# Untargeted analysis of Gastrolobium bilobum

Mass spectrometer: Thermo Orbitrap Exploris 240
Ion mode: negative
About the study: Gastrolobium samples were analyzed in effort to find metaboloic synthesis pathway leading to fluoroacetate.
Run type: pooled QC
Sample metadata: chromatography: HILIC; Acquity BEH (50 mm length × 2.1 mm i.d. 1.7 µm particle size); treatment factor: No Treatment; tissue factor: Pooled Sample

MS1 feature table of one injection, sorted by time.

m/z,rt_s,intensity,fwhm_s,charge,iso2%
197.043,81,3.4e4,4,-,-
77.004,82,2.7e5,1,-,-
102.957,82,8.1e4,5,-,-
281.052,82,6.0e4,3,-,-
248.961,82,4.5e4,2,-,-
216.088,82,3.9e4,3,-,-
272.935,82,3.8e4,4,-,-
208.986,82,2.6e5,5,-,-
429.177,82,2.0e5,3,-,-
263.067,82,9.7e4,3,-,-
355.158,82,6.3e4,5,-,-
350.073,82,6.2e4,2,-,-
197.963,82,6.0e4,4,-,-
161.082,82,4.9e4,3,-,-
335.077,82,4.8e4,4,-,-
272.075,82,4.3e4,2,-,-
180.973,82,4.0e4,2,-,-
427.185,82,4.0e4,2,-,-
277.123,82,4.0e4,1,-,-
339.130,82,3.9e4,2,-,-
394.074,82,3.6e4,1,-,-
204.088,82,4.8e5,3,1,-
314.109,82,4.7e5,2,1,-
287.090,82,3.7e5,2,1,30
365.106,82,1.5e5,2,-,-
290.945,82,1.3e5,5,-,-
304.013,82,1.1e5,3,-,-
210.983,82,1.0e5,5,-,-
240.065,82,9.6e4,2,-,-
68.996,82,8.0e4,6,-,-
318.080,82,6.3e4,1,-,-
287.078,82,5.9e4,3,-,-
441.140,82,3.9e4,2,-,-
51.241,82,3.8e4,2,-,-
267.083,82,2.2e5,3,1,-
134.865,82,1.1e5,4,-,-
130.051,82,9.6e4,2,-,-
329.125,82,6.9e4,2,-,-
533.097,82,6.3e4,2,-,-
250.003,82,4.8e4,5,-,-
437.239,82,4.1e4,1,-,-
280.967,82,3.7e4,2,-,-
526.084,82,3.5e4,2,-,-
238.049,82,3.5e4,2,-,-
53.129,82,3.4e4,1,-,-
529.154,83,1.4e5,2,1,-
132.992,83,1.4e5,28,-,-
335.125,83,8.3e4,3,-,-
265.068,83,6.3e4,3,-,-
172.958,83,5.8e4,3,-,-
229.976,83,3.8e4,3,-,-
132.868,83,1.5e5,4,-,-
493.173,83,1.1e5,2,-,-
326.109,83,7.9e4,2,-,-
299.091,83,7.1e4,3,-,-
439.182,83,6.8e4,3,-,-
272.883,83,5.8e4,4,-,-
403.115,83,5.4e4,2,-,-
289.067,83,3.8e4,3,-,-
202.073,83,3.4e4,5,-,-
248.080,83,1.4e5,2,-,-
135.895,83,7.7e4,5,-,-
130.051,83,7.4e4,2,-,-
456.172,83,5.0e4,3,-,-
238.029,83,3.8e4,4,-,-
219.950,83,3.7e4,5,-,-
146.966,84,5.2e5,4,-,-
269.031,84,4.5e5,3,1,-
136.892,84,1.9e5,5,-,-
523.240,84,1.8e5,3,-,-
174.935,84,1.7e5,2,-,-
540.230,84,1.2e5,3,1,-
273.025,84,9.7e4,3,-,-
513.211,84,8.5e4,1,-,-
192.925,84,7.1e4,2,-,-
160.966,84,5.9e4,2,-,-
57.976,84,5.8e4,4,-,-
215.039,84,5.1e4,2,-,-
257.031,84,5.0e4,3,-,-
57.035,84,3.9e4,9,-,-
163.986,84,3.8e4,5,-,-
413.130,84,3.7e4,2,-,-
174.988,84,3.7e4,3,-,-
132.900,84,3.7e4,4,-,-
199.850,84,3.6e4,4,-,-
188.093,84,3.4e4,3,-,-
103.004,84,4.6e5,5,-,-
118.924,84,2.9e5,5,-,-
228.000,84,2.5e5,5,-,-
251.021,84,2.2e5,3,-,-
309.119,84,1.5e5,3,-,-
208.935,84,1.3e5,4,-,-
169.834,84,1.2e5,2,-,-
261.000,84,1.1e5,2,-,-
85.029,84,9.8e4,5,-,-
189.858,84,9.5e4,3,-,-
298.078,84,8.9e4,3,-,-
256.020,84,8.2e4,5,-,-
167.837,84,8.0e4,3,-,-
383.190,84,7.0e4,2,-,-
